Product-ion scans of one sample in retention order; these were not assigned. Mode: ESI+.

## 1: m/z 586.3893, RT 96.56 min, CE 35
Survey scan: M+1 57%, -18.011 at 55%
#Ion m/z;relative abundance
256.1104;21
274.1046;6
311.3350;6
357.3751;6
383.3507;6
397.2365;6
426.6567;10
447.7388;5
458.3190;13
469.5303;8
474.6561;7
485.8745;6
488.3929;11
498.5963;6
508.4539;14
510.7819;6
525.7109;12
526.5626;64
536.6321;8
540.7371;13
543.7894;8
544.5654;20
550.4249;12
553.6012;8
558.4976;19
567.4616;29
568.5411;100
569.8154;7

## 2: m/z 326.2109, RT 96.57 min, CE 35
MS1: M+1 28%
#Ion m/z;relative abundance
96.9681;3
111.1228;3
128.9481;7
143.1904;4
155.0986;4
169.1635;3
184.1245;3
186.1062;3
198.0992;37
199.1653;16
212.1789;3
213.2073;8
226.1387;6
227.0889;15
228.0623;6
240.2071;5
241.2493;4
249.2631;12
266.3217;4
267.1759;5
268.1626;4
281.1542;5
283.2496;15
284.2720;28
291.2609;6
298.2836;6
299.2947;6
309.2914;100

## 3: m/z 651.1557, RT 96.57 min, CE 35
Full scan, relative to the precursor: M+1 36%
#Ion m/z;relative abundance
271.1788;100
403.1253;5
433.1971;5
475.2181;5
479.2956;2
482.2606;2
515.5980;2
519.1619;57
565.1165;7
590.3398;3
591.5217;3
592.6393;3
632.5134;15
633.4366;13

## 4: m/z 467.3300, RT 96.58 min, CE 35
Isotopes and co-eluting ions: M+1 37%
#Ion m/z;relative abundance
241.1175;21
255.3072;17
257.2672;36
271.2631;24
289.3111;15
297.2135;15
299.2811;21
311.1077;19
325.3224;18
339.3405;16
340.3475;16
341.3444;41
351.2919;19
353.4095;16
355.2831;46
365.3537;17
368.3215;35
369.2799;75
379.3595;14
382.3329;36
383.3221;58
397.4404;25
407.3899;22
411.5073;20
425.3555;19
439.4380;60
448.7700;59
449.4416;100

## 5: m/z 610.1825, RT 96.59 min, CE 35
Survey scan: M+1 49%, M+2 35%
#Ion m/z;relative abundance
221.1504;7
267.0284;24
281.1438;13
285.0399;3
355.0666;100
370.9677;5
489.1212;2
549.3970;4
550.4497;3
551.4233;2
573.6725;3
576.8621;2
591.4572;12
592.5540;3

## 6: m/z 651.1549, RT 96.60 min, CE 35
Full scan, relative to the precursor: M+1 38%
#Ion m/z;relative abundance
271.1510;100
403.2245;3
433.2592;5
475.3210;3
482.4974;3
515.2617;2
519.1179;61
564.8135;2
565.4575;2
593.5319;2
615.5672;2
632.5318;13
633.5173;13

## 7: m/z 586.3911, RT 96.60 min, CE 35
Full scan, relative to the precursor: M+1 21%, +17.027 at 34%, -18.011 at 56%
#Ion m/z;relative abundance
254.3101;7
256.2690;15
274.2670;11
370.3708;6
398.3588;6
423.4912;16
428.4631;11
441.6938;8
445.0131;10
458.5396;8
488.3785;13
498.3774;8
503.2209;6
508.4059;11
512.4628;7
515.6551;8
526.4775;53
536.6143;6
540.4323;13
542.2756;7
544.4744;21
549.9807;11
554.5191;7
557.3644;20
558.4906;19
567.4351;41
568.6270;100
569.8102;13

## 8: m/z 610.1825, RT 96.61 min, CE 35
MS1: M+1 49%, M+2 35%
#Ion m/z;relative abundance
221.1149;5
267.0134;16
267.9737;4
281.2459;9
282.2275;2
285.1292;4
355.1133;100
356.1214;28
371.0403;5
576.9380;2
592.3699;4
593.2929;4

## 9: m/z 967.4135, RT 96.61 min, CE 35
#Ion m/z;relative abundance
409.2569;19
466.2531;10
582.4717;9
583.4255;13
599.3112;9
603.4299;8
622.4234;16
625.4731;9
697.4800;12
698.7541;26
755.5949;10
756.4727;12
781.6511;18
795.5469;8
814.8788;20
825.8848;12
829.3658;13
836.3131;12
869.8825;14
893.1199;9
906.7830;24
922.9738;20
930.2422;11
931.5190;11
948.9366;100
949.8804;23
950.7101;27
951.3840;25

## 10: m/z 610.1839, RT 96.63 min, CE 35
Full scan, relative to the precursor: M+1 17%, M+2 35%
#Ion m/z;relative abundance
221.1283;6
251.0344;3
267.0409;19
281.0734;9
284.9754;4
355.0807;100
371.0745;4
415.1693;2
549.3904;4
591.4245;8
592.4330;3

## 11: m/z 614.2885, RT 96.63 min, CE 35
#Ion m/z;relative abundance
267.0548;16
269.0739;24
275.2289;12
283.0722;12
284.2208;16
309.1783;16
339.2637;12
355.0932;40
356.1349;57
357.0909;89
358.1132;39
359.1659;31
381.2929;16
415.3551;27
425.1927;15
439.3850;13
447.4470;12
509.2623;12
553.4057;16
564.3818;15
567.4681;27
569.4480;16
577.6149;13
581.2457;12
584.8240;14
595.4200;100
596.5065;94
597.4102;54

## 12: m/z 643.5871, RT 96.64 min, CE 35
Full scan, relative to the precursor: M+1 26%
#Ion m/z;relative abundance
237.2843;13
307.3105;11
319.2498;11
354.9863;12
369.3876;11
391.3502;21
392.1331;10
453.4324;10
455.5320;13
459.2352;14
471.3434;11
475.1746;13
500.9622;11
513.3633;16
531.4974;19
555.6429;15
569.4177;10
583.4489;32
584.5086;12
585.5278;27
597.0626;12
597.9100;16
607.5621;14
614.5892;17
616.8102;12
624.8259;60
625.4809;100
626.6219;62

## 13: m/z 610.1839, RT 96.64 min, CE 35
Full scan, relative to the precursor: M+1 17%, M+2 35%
#Ion m/z;relative abundance
221.1392;6
267.0147;15
268.1177;5
281.1164;10
284.9197;4
355.1268;100
356.0977;27
371.0765;4
372.1893;3
551.5541;2
577.0279;3
592.4990;4
593.5007;3

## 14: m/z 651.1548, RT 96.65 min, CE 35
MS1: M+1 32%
#Ion m/z;relative abundance
271.0770;100
403.1739;3
433.0964;4
481.5539;2
482.4429;3
519.1555;60
539.3198;2
564.7599;4
565.3679;3
590.8173;2
591.6017;3
593.5007;3
632.5715;13
633.5530;12

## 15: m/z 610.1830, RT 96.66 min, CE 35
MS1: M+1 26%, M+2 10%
#Ion m/z;relative abundance
221.1296;5
251.0293;3
267.0339;19
281.2303;10
285.0567;4
355.2118;100
371.0021;4
549.3913;3
550.4581;2
573.6030;2
577.0159;2
591.4346;9
592.4984;2

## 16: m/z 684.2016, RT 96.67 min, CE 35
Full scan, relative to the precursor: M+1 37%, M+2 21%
#Ion m/z;relative abundance
250.9950;9
325.2295;20
341.1796;47
347.3449;6
353.3068;8
355.1508;24
358.7148;12
389.6990;7
403.2979;7
419.2959;9
423.4861;7
429.1146;100
494.8954;6
495.6911;10
535.4547;14
541.3782;11
597.4911;6
614.1961;10
622.4329;10
623.6154;9
625.4971;18
634.7125;6
647.4779;19
649.4117;7
653.9020;6
665.5395;59
666.3453;17
667.2210;7

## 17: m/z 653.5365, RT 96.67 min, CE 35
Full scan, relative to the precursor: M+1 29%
#Ion m/z;relative abundance
265.2484;3
271.1254;9
272.0571;4
273.2350;9
387.4144;6
389.2480;3
401.1761;4
403.4717;4
406.9267;3
425.3862;3
443.4783;4
465.4065;5
471.0213;3
521.2879;5
523.5164;6
525.4462;3
565.3333;4
566.9116;3
593.5757;5
595.6719;4
599.6857;6
603.4893;3
607.3814;3
611.4053;3
621.6827;3
634.8165;25
635.6863;100
636.6341;4

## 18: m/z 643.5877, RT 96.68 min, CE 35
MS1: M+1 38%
#Ion m/z;relative abundance
271.2009;11
309.1336;11
342.3074;9
355.2179;9
372.0895;10
383.1761;8
390.2424;14
410.5043;11
411.3787;8
509.3036;14
513.3688;10
527.4935;11
555.5480;18
565.4907;9
569.3843;19
581.1895;19
585.5356;11
595.2556;10
596.9391;17
599.2857;22
607.8597;12
611.5568;15
615.3136;15
624.9248;68
625.8381;100
626.7297;13
628.5057;16
629.6974;9

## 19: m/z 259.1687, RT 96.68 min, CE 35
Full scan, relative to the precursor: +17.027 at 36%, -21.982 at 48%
#Ion m/z;relative abundance
76.9991;10
79.0397;11
83.0047;13
90.9445;10
92.9530;9
94.9696;8
105.1011;9
107.0045;100
119.1204;15
121.0430;17
129.0511;8
133.0659;18
143.0781;14
147.0251;57
149.0138;12
151.0349;8
153.0947;32
156.9522;7
161.0513;44
163.0387;12
171.0931;10
173.9978;88
175.1246;27
189.1183;23
203.1233;25
217.1594;9
231.2097;21
241.2195;17

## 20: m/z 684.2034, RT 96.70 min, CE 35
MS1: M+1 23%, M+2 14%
#Ion m/z;relative abundance
267.0721;6
341.0792;61
355.2010;28
358.3795;8
369.4084;5
408.1811;5
425.3836;7
428.9484;100
430.4579;7
463.4007;5
477.5334;7
541.4682;9
551.3017;6
566.5237;6
569.3630;6
581.5861;7
597.5511;8
609.5364;7
611.8084;5
623.5602;6
625.5687;8
639.6091;8
641.4538;6
647.7568;5
656.0197;6
665.4534;42
666.3799;26
668.1182;5

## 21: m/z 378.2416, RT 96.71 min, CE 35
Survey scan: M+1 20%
#Ion m/z;relative abundance
159.9992;6
172.0951;8
174.1483;24
186.0987;5
188.1015;16
196.1578;7
198.0175;20
200.1495;6
224.1694;11
230.2854;4
238.1115;8
240.1503;10
254.2391;12
265.2232;4
266.1363;22
268.2417;10
270.3286;7
272.2353;90
278.1295;100
279.1834;18
280.1721;70
282.2231;4
292.2615;8
293.2912;4
294.2092;31
308.1747;7
359.4216;6
360.3171;5

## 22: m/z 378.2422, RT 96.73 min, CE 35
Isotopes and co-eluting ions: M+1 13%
#Ion m/z;relative abundance
160.0741;6
172.0960;8
174.0787;22
186.1661;7
188.2111;15
196.1564;5
198.1453;17
200.0862;4
202.1930;5
224.2035;11
238.2252;9
240.0127;9
252.1814;4
254.1591;13
266.2315;22
268.2773;10
270.3300;5
272.1974;99
278.1385;100
279.1732;17
280.1723;67
282.2365;4
292.1808;7
294.1637;37
308.3148;6
319.2636;4
359.4258;7
360.2802;7

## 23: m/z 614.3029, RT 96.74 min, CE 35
#Ion m/z;relative abundance
180.9438;12
221.2097;15
237.1431;22
269.1212;24
281.0983;12
355.1984;17
356.1812;52
357.1349;96
358.0701;55
359.1421;34
369.3720;13
371.3713;15
372.4014;16
415.4041;52
441.5169;13
546.3959;15
551.4853;12
553.1811;19
567.5939;19
568.5857;20
577.6691;21
581.3371;17
582.3701;15
583.2836;16
585.4492;14
595.4097;100
596.4391;86
597.5046;60

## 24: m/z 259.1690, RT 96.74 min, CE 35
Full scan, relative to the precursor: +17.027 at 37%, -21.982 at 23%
#Ion m/z;relative abundance
76.9356;8
78.9403;18
82.9825;9
90.9964;10
94.9815;9
105.0315;12
107.0037;100
119.0755;17
121.0480;21
129.0946;10
130.9267;9
133.0141;19
143.0727;17
145.1848;8
147.0094;65
149.0095;10
153.1319;28
157.1199;11
161.0065;45
163.0900;14
171.0297;9
174.0512;88
175.0237;26
189.0250;21
203.0871;21
217.1906;9
231.1566;22
241.2284;10

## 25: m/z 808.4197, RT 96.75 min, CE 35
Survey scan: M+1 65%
#Ion m/z;relative abundance
429.4539;7
446.6774;8
483.2889;9
496.4260;10
499.4695;7
500.6511;31
558.4986;51
560.5756;11
566.3135;13
568.5870;11
576.5795;7
584.4880;10
594.5278;9
612.5438;49
630.5407;18
643.5169;7
646.5880;8
652.2752;7
669.4849;14
687.4601;27
705.5471;22
715.6108;28
733.5198;44
744.5839;9
746.6964;21
772.6939;9
789.7305;14
790.6039;100

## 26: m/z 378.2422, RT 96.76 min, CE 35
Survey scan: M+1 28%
#Ion m/z;relative abundance
160.0688;7
172.1173;6
174.1765;27
186.0360;4
188.1107;15
196.1176;5
198.0137;20
200.1445;4
202.1029;5
224.1494;12
238.1582;8
240.1359;7
252.2618;3
254.2248;11
266.0644;31
268.2547;8
270.2004;4
272.1869;85
278.1560;100
279.1662;17
280.1428;65
282.2074;3
292.1676;3
294.2349;22
307.1652;3
308.3085;5
359.3394;4
360.3098;4

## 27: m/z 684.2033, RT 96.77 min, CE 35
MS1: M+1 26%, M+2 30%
#Ion m/z;relative abundance
251.0790;6
281.2233;8
285.0546;5
325.2386;8
341.1485;43
353.1548;6
355.1738;15
358.9046;4
395.2256;4
407.3399;5
429.1171;100
509.2953;4
511.4520;3
553.5123;4
597.6165;4
622.6277;4
623.7031;6
625.4446;5
626.6552;4
637.6138;4
640.5554;7
647.5912;4
651.7088;8
652.6911;4
665.1371;7
665.8074;17
666.5515;19
672.6070;4

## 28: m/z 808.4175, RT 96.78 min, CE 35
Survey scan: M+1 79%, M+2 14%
#Ion m/z;relative abundance
414.4165;13
483.2117;13
500.3879;40
501.4920;28
514.5717;8
540.5332;9
558.5388;50
560.4694;13
566.5218;10
568.2130;16
576.4742;11
584.4966;16
586.5576;11
612.6340;45
630.4218;25
669.6392;10
670.5681;8
671.3158;10
687.6113;38
705.4092;16
715.5070;38
733.4835;43
744.5983;13
746.5973;21
762.7351;11
772.4973;16
789.8851;29
790.7050;100

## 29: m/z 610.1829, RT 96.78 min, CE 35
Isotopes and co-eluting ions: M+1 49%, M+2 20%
#Ion m/z;relative abundance
221.1357;6
266.9988;19
268.0173;5
281.1017;9
284.9349;3
355.0903;100
356.1347;29
371.0279;5
372.0056;2
576.9269;3
578.0616;3
592.5261;4
593.4526;5

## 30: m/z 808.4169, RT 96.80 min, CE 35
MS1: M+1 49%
#Ion m/z;relative abundance
362.3197;7
500.5298;25
501.5034;16
512.6216;6
526.3834;6
534.2988;8
540.4879;12
558.5740;40
560.4897;13
566.5278;6
568.6416;6
584.5501;14
586.4275;8
612.5869;49
630.4714;22
646.5441;7
669.6216;12
687.4847;30
705.5186;16
715.4795;24
733.4785;40
744.5943;9
746.5256;25
762.6254;8
763.5761;6
772.5529;14
789.5217;8
790.6032;100

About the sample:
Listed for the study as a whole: Petroselinum crispum, blank sample
Mass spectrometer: LTQ-FT (Thermo Fisher Scientific)
This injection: organism: Petroselinum crispum; tissue: root; treatment: cultivation shelf grown; cultivar: Paramount
Project: LC-MS analysis of parsley
